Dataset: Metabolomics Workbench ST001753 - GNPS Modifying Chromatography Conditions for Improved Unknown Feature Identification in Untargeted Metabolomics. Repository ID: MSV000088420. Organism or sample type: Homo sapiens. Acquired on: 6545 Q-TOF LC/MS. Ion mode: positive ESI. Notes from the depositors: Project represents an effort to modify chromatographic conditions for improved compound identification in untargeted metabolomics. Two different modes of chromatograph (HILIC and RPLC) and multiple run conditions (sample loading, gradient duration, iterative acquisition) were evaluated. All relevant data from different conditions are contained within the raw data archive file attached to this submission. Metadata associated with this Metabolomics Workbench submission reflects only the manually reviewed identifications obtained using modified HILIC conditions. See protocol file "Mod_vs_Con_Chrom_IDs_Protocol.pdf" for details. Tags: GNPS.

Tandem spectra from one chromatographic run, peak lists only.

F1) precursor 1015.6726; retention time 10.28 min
[80.9737]=0.7
[104.1068]=8.1
[184.0715]=4.0
[478.3250]=1.0
[496.3397]=9.0
[497.3409]=1.4
[520.3375]=13.6
[521.3381]=0.8
[534.3501]=0.8
[599.4396]=1.2
[623.4359]=1.6
[1015.6703]=100.0

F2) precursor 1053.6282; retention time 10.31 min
[104.1069]=9.9
[475.2236]=2.1
[499.2182]=3.6
[534.2929]=31.2
[535.2951]=2.5
[558.2948]=41.6
[559.2936]=3.4
[623.4277]=1.4
[1053.6251]=100.0

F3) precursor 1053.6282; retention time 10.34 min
[86.0977]=2.6
[104.1068]=7.5
[475.1726]=1.1
[475.2184]=2.7
[499.2229]=6.3
[534.2937]=33.5
[535.2945]=4.3
[558.2355]=1.5
[558.2950]=26.2
[559.2962]=2.6
[599.4322]=1.6
[955.1397]=1.2
[1053.6254]=100.0

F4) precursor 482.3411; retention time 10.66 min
[104.1070]=100.0
[184.0724]=24.5

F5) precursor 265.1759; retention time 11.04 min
[59.0613]=56.0
[124.0847]=52.8
[148.0868]=81.8
[148.1299]=4.4
[165.1146]=100.0
[166.0937]=12.1
[206.1380]=18.3
[207.1197]=22.4

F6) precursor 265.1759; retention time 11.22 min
[59.0605]=55.3
[59.0825]=4.1
[83.0881]=16.6
[100.0780]=56.2
[100.1071]=3.7
[116.0691]=28.1
[124.0858]=17.3
[148.0874]=100.0
[148.1338]=3.5
[165.1116]=41.4
[206.1370]=65.3
[207.1239]=62.9

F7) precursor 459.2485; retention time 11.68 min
[45.0454]=100.0
[59.0607]=16.4
[64.9775]=4.9
[119.0842]=24.5
[133.0836]=8.6
[135.0815]=6.3
[185.1489]=5.7
[200.1552]=3.1

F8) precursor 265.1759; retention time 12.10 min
[59.0599]=100.0
[59.0847]=3.1
[83.0573]=6.8
[107.0627]=7.0
[124.0877]=16.6
[136.0399]=20.9
[148.0849]=17.6
[165.1104]=51.9
[166.0975]=5.9
[207.0453]=5.5
[207.1199]=35.1
[207.1572]=3.5
[221.1136]=18.5

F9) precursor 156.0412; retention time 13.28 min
[57.0686]=76.3
[111.1030]=100.0
[112.0508]=43.4

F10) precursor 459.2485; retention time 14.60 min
[45.0452]=100.0
[46.0482]=3.1
[59.0599]=7.2
[74.0958]=4.7
[98.9204]=3.4
[119.0836]=17.8
[133.0825]=3.2
[135.0786]=10.7
[269.1275]=3.8
[295.1445]=3.4
[459.2543]=5.9

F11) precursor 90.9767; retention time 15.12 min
[41.0384]=53.8
[63.0240]=16.3
[65.0389]=100.0

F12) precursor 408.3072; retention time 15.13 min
[81.0188]=100.0
[90.0636]=11.3
[94.0267]=36.8
[109.0467]=14.2
[122.0551]=13.4
[123.0615]=3.9
[150.0841]=18.2
[151.0725]=7.7
[151.0947]=10.0
[164.1055]=19.0
[178.1205]=17.5
[179.1159]=6.6
[192.1360]=19.3
[195.1190]=14.1
[206.1498]=7.6
[220.1594]=5.4
[221.1722]=27.1
[222.1772]=5.7
[248.1600]=18.0
[250.1764]=60.5
[253.1221]=6.5
[266.1719]=14.1
[292.1827]=22.3
[331.0959]=9.3
[348.2480]=5.9
[390.2415]=5.5
[391.3590]=17.7
[408.3120]=24.0

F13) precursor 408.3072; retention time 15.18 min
[45.0342]=10.0
[81.0188]=100.0
[89.0592]=3.3
[94.0257]=27.4
[122.0579]=7.3
[123.0617]=4.0
[136.0728]=5.6
[150.0865]=9.7
[151.0961]=3.6
[164.1035]=11.9
[186.9071]=5.6
[193.1355]=4.3
[206.1494]=12.4
[221.1691]=9.3
[248.1575]=3.4
[250.1788]=39.4
[250.2593]=10.0
[253.1205]=4.2
[278.1707]=3.6
[279.2115]=4.4
[362.3042]=4.9
[406.2876]=5.2
[408.3033]=18.5

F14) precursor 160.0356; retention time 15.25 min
[72.0801]=11.0
[116.0455]=100.0

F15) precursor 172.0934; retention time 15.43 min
[55.0536]=100.0
[55.0759]=5.1
[172.0917]=54.3

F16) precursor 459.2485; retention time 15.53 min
[45.0455]=100.0
[73.0265]=7.7
[74.0974]=6.1
[95.0474]=10.9
[119.0828]=9.7
[123.0402]=11.3
[135.0797]=24.7
[147.0647]=9.8
[155.0659]=12.1
[163.0759]=4.3
[181.0829]=10.2
[211.0952]=3.8
[253.0805]=4.7
[255.1165]=7.5
[269.1773]=3.6
[281.1329]=8.0
[415.2057]=11.9
[441.1843]=9.2

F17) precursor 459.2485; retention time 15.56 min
[45.0455]=100.0
[59.0586]=4.5
[73.0260]=10.8
[74.0682]=18.4
[111.0816]=16.6
[119.0847]=73.9
[123.0421]=3.4
[123.0820]=19.1
[135.0805]=4.8
[204.0975]=5.1
[208.1313]=9.4
[235.1259]=12.6
[255.1193]=18.9
[269.1301]=4.3
[291.1534]=11.1
[402.1405]=3.6
[425.2429]=3.6
[442.1640]=3.0

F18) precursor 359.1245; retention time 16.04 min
[40.9623]=0.9
[45.0457]=10.7
[99.0417]=2.7
[101.1118]=2.5
[106.0863]=5.3
[120.9692]=3.2
[162.0487]=1.4
[167.0313]=1.5
[177.0874]=16.3
[207.0983]=9.0
[221.0907]=4.8
[239.0895]=2.7
[245.0787]=2.2
[251.1256]=0.6
[253.1425]=3.4
[271.0953]=5.5
[271.1273]=1.1
[287.8965]=1.7
[341.0272]=0.5
[341.1064]=15.3
[341.1689]=0.8
[359.1234]=100.0

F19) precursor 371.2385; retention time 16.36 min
[45.0348]=17.0
[45.0441]=11.8
[81.0676]=3.0
[89.0596]=6.2
[101.0559]=3.3
[123.0766]=1.4
[150.9954]=6.3
[153.0538]=3.2
[176.0653]=4.5
[183.0606]=1.9
[185.0379]=0.6
[202.0261]=1.6
[211.0967]=2.6
[230.1333]=7.8
[239.1169]=1.3
[313.1770]=2.8
[327.2390]=1.4
[336.1582]=0.5
[371.2388]=100.0

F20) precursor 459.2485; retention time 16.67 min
[45.0453]=100.0
[59.0593]=6.2
[75.1008]=10.8
[91.0522]=3.8
[119.0836]=7.0
[123.0413]=5.3
[135.0808]=3.6
[152.0789]=6.0
[181.0860]=4.6
[193.0855]=6.5
[195.0982]=6.4
[199.1094]=5.1
[255.2875]=3.1
[319.2592]=5.0
[329.1891]=8.7
[373.0360]=4.9
[427.2183]=10.5
[459.2443]=6.9

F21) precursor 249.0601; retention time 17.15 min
[43.0364]=8.7
[67.0543]=7.6
[109.0623]=10.1
[118.9970]=8.4
[136.1050]=10.3
[161.1058]=35.3
[181.8179]=1.2
[249.0581]=100.0

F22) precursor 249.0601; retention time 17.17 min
[87.1006]=11.7
[89.9673]=11.0
[190.0966]=11.7
[247.1789]=3.3
[249.0612]=100.0

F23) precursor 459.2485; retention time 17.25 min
[45.0452]=100.0
[59.0602]=5.8
[69.0325]=8.5
[119.0843]=16.4
[133.0855]=5.0
[135.0773]=5.9
[141.0926]=6.1
[171.1045]=8.2
[175.0148]=4.5
[179.0672]=5.0
[182.0780]=8.0
[183.1090]=4.0
[193.0841]=7.9
[236.1255]=5.8
[237.1126]=5.2
[249.0578]=9.4
[270.1369]=3.8
[281.1178]=3.6
[399.2289]=5.7
[415.2091]=3.7
[441.7578]=5.7
[441.7977]=3.6
[459.2537]=11.9

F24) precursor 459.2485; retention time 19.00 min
[45.0455]=100.0
[59.0614]=10.5
[64.9762]=6.2
[119.0866]=14.8
[120.0906]=7.0
[129.0517]=7.9
[133.0839]=6.0
[138.0616]=7.6
[140.0701]=6.0
[340.8611]=8.8
[370.1880]=10.9

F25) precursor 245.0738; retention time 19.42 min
[95.0230]=8.5
[95.0841]=27.5
[203.1231]=6.3
[220.9076]=4.6
[227.1824]=2.3
[245.0757]=100.0

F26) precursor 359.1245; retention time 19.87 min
[45.0332]=12.1
[45.0456]=13.0
[57.0718]=10.3
[121.0633]=8.1
[123.0351]=1.5
[177.0855]=35.7
[185.0736]=3.8
[207.0959]=16.8
[227.1663]=9.3
[237.0620]=8.8
[253.1419]=2.1
[271.0053]=1.2
[287.8937]=4.4
[288.1843]=3.8
[341.1017]=2.4
[359.1236]=100.0

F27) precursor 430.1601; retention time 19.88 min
[45.0452]=100.0
[59.0611]=4.6
[97.0614]=3.7
[173.0911]=3.4
[299.0853]=3.5
[430.1617]=69.0

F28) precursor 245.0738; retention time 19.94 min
[111.0783]=85.1
[111.1199]=5.2
[124.0869]=59.4
[125.0292]=22.6
[134.1056]=25.3
[173.0409]=46.2
[173.0800]=2.7
[202.0659]=5.1
[245.0738]=100.0

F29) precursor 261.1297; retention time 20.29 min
[62.9809]=8.2
[90.9959]=19.3
[172.0761]=11.2
[185.1328]=7.1
[216.1362]=4.6
[244.7321]=3.4
[261.1302]=100.0

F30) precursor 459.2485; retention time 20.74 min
[43.0178]=4.3
[45.0455]=100.0
[45.0703]=3.9
[46.0422]=3.6
[59.0620]=8.4
[69.0336]=3.6
[119.0488]=10.4
[119.0844]=54.9
[123.0415]=6.1
[154.0913]=6.3
[177.1120]=10.0
[179.0707]=5.6
[181.0827]=7.8
[183.0593]=3.9
[377.0655]=3.6
[397.2773]=6.0
[415.1979]=5.2
[442.7920]=5.8

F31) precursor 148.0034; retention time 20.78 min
[41.0392]=43.2
[103.0299]=46.8
[107.0585]=85.7
[120.0788]=100.0
[120.1228]=4.1

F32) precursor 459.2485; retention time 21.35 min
[45.0451]=100.0
[46.0494]=14.5
[89.0831]=6.6
[119.0851]=15.1
[123.1487]=4.6
[135.0787]=3.5
[164.0714]=4.8
[180.1797]=6.5
[250.1036]=10.9
[269.1350]=9.4
[315.9737]=4.9
[415.2068]=3.4
[416.2297]=3.1
[424.3161]=4.5

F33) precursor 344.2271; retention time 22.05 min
[45.0344]=89.9
[46.0489]=14.8
[58.0637]=6.8
[89.0597]=100.0
[121.0500]=15.3
[133.0856]=72.7
[145.9823]=5.9
[177.1069]=13.0
[181.0812]=4.2
[210.1784]=4.2
[228.2081]=6.6
[239.1480]=19.5
[256.0264]=7.6
[256.0457]=6.1
[309.2760]=3.1
[327.1754]=5.0

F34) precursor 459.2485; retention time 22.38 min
[45.0453]=100.0
[46.0434]=12.5
[119.0873]=6.5
[137.0561]=13.7
[175.1073]=6.6
[329.1566]=7.8
[427.1962]=8.3
[441.1724]=5.9

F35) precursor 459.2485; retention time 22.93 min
[45.0452]=100.0
[82.9438]=7.4
[119.0839]=27.0
[132.9898]=15.4
[135.0798]=18.3
[239.0863]=10.0
[255.1138]=5.7
[278.3321]=4.2
[367.7945]=14.0
[459.2495]=15.6

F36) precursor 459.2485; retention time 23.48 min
[45.0455]=100.0
[119.0859]=27.4
[124.0514]=12.2
[132.9846]=5.5
[135.0817]=23.7
[138.0671]=3.0
[214.1378]=4.5
[229.0618]=17.2
[242.9711]=8.8
[253.0998]=4.4
[353.1327]=9.7
[385.2148]=5.7
[386.1836]=4.6
[386.3060]=4.9
[415.2289]=10.5
[459.2506]=10.7

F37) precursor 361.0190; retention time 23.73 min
[123.0775]=9.7
[137.0565]=3.3
[154.1229]=16.9
[154.1701]=0.6
[156.9869]=17.6
[157.0482]=0.5
[179.0886]=2.9
[256.2609]=2.2
[259.0454]=1.7
[289.0294]=5.4
[299.0199]=7.9
[333.3013]=4.4
[361.0175]=100.0

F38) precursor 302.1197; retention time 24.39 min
[45.0348]=30.0
[45.0447]=46.3
[62.0606]=39.4
[79.0120]=20.6
[140.0691]=14.5
[143.0314]=100.0
[151.0303]=7.8
[164.0997]=25.8
[165.0552]=16.6
[167.1004]=15.0
[182.0806]=29.9
[186.9068]=4.8
[201.0603]=64.4
[212.0874]=14.1
[222.1136]=21.5
[256.2639]=12.1
[260.0542]=6.6
[284.2892]=16.1
[299.1586]=3.0
[299.9313]=5.7
[302.1191]=56.6

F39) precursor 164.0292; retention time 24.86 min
[58.0653]=32.3
[62.9817]=100.0
[120.0015]=13.3
[144.0276]=18.4
[149.0659]=12.1

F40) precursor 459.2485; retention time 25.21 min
[45.0450]=100.0
[91.0559]=23.3
[119.0867]=49.6
[133.0659]=8.4
[135.0814]=5.1
[136.1224]=6.4
[137.0570]=14.6
[186.1555]=17.1
[265.0652]=11.0
[360.9991]=6.1
[415.2084]=6.7
[423.3221]=8.8
[441.8069]=4.1

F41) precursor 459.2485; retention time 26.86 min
[40.9613]=7.1
[45.0450]=100.0
[89.0609]=16.5
[119.0837]=28.2
[135.0776]=9.3
[191.1784]=18.8
[231.0383]=4.4
[362.0078]=5.7
[387.1152]=14.0
[415.2078]=3.6

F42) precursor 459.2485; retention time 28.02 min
[45.0452]=100.0
[89.0591]=3.4
[119.0844]=48.3
[120.0892]=3.1
[135.0821]=12.0
[313.1249]=11.3
[441.7963]=7.0

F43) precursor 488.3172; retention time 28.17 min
[45.0457]=29.8
[86.0966]=22.7
[89.0591]=1.3
[128.1013]=6.6
[133.0843]=3.2
[150.0114]=26.3
[173.1234]=7.3
[175.1193]=16.8
[201.1227]=3.5
[230.1601]=2.4
[234.1200]=5.7
[237.8881]=1.2
[243.1685]=15.3
[243.2099]=1.3
[254.1492]=9.7
[254.1821]=2.0
[272.1766]=6.5
[331.2370]=8.9
[361.0173]=10.6
[431.0079]=3.3
[471.4120]=2.1
[488.3166]=100.0

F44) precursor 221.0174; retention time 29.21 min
[45.0340]=100.0
[179.1207]=24.8

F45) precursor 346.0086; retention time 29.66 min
[70.0655]=14.9
[111.0902]=8.1
[112.1001]=100.0
[113.1054]=19.0
[127.9763]=7.4
[128.0020]=8.0
[155.0233]=6.2
[160.9771]=8.5
[168.0333]=19.2
[178.0179]=6.4
[183.9886]=6.2
[186.0069]=17.3
[186.0439]=12.0
[187.0534]=9.5
[195.0242]=7.3
[196.0247]=11.0
[199.0151]=46.4
[212.0226]=31.1
[214.0417]=11.4
[215.0408]=5.9
[229.9973]=8.1
[243.0059]=18.7
[258.0292]=45.3
[259.0373]=12.1
[285.0173]=7.0
[298.3071]=6.8
[302.0174]=11.2
[303.0287]=10.4

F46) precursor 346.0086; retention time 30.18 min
[74.0615]=10.8
[112.0994]=100.0
[113.1049]=14.9
[115.9833]=10.3
[140.0031]=10.6
[153.0091]=8.1
[154.0153]=9.8
[155.0143]=7.5
[168.0352]=24.0
[171.0187]=11.7
[186.0048]=8.6
[186.0464]=17.1
[187.0498]=19.3
[196.0277]=8.0
[198.0083]=10.7
[199.0166]=21.9
[200.9683]=10.3
[202.0067]=7.6
[212.0236]=14.2
[213.0300]=9.6
[214.0389]=17.0
[229.9965]=8.1
[243.0048]=33.8
[258.0297]=79.7
[259.0323]=18.2
[301.0152]=7.6
[302.0200]=23.2
[303.0271]=16.3

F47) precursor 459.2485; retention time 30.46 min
[45.0450]=100.0
[77.0381]=12.3
[93.0291]=13.8
[95.0484]=16.6
[102.0615]=11.3
[136.0858]=18.8
[177.1085]=13.7
[183.1460]=4.9
[187.1868]=8.3
[253.1009]=27.3
[311.1796]=14.5
[353.2347]=14.7
[378.9478]=4.7
[382.1167]=15.2
[412.7668]=7.9
[415.2023]=15.1
[441.7943]=11.7
[442.8024]=6.1
[443.3257]=3.4

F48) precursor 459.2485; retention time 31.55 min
[45.0453]=100.0
[119.0842]=14.6
[180.1450]=11.7
[197.0734]=8.4
[239.1450]=9.7
[387.1055]=3.7

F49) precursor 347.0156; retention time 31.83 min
[88.0748]=7.9
[99.0937]=13.0
[112.0958]=9.4
[113.1053]=100.0
[153.0074]=11.3
[155.0215]=3.7
[157.0061]=8.7
[163.0736]=8.1
[168.0305]=5.2
[169.0401]=13.4
[171.0565]=11.6
[186.0048]=12.8
[186.9281]=8.4
[187.0529]=29.6
[187.9116]=12.5
[195.0235]=15.6
[197.0370]=42.2
[199.0110]=4.2
[200.0154]=7.8
[215.0489]=18.9
[241.0227]=17.0
[243.0027]=5.0
[259.0301]=30.1
[285.0187]=42.3
[298.3116]=12.1
[303.0278]=36.7
[311.2811]=6.8
[347.0182]=38.2

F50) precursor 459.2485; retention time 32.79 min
[45.0455]=100.0
[46.0414]=12.0
[59.0619]=9.1
[74.0670]=7.7
[95.0488]=11.2
[119.0843]=8.5
[135.0812]=9.1
[139.0089]=3.3
[214.1372]=8.8
[316.8628]=9.2
[345.9737]=7.1
[403.1998]=3.8
[442.8005]=5.7
[459.2440]=5.2

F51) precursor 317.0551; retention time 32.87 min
[45.0455]=15.6
[64.9780]=2.1
[130.0099]=3.5
[169.0519]=8.5
[183.0656]=4.5
[213.0414]=33.3
[227.0621]=3.9
[233.0298]=2.3
[243.0499]=4.0
[256.1936]=2.7
[257.0286]=5.4
[271.0480]=56.8
[271.3332]=1.9
[272.0576]=2.5
[278.1002]=2.0
[289.0625]=2.7
[299.0459]=13.0
[317.0568]=100.0
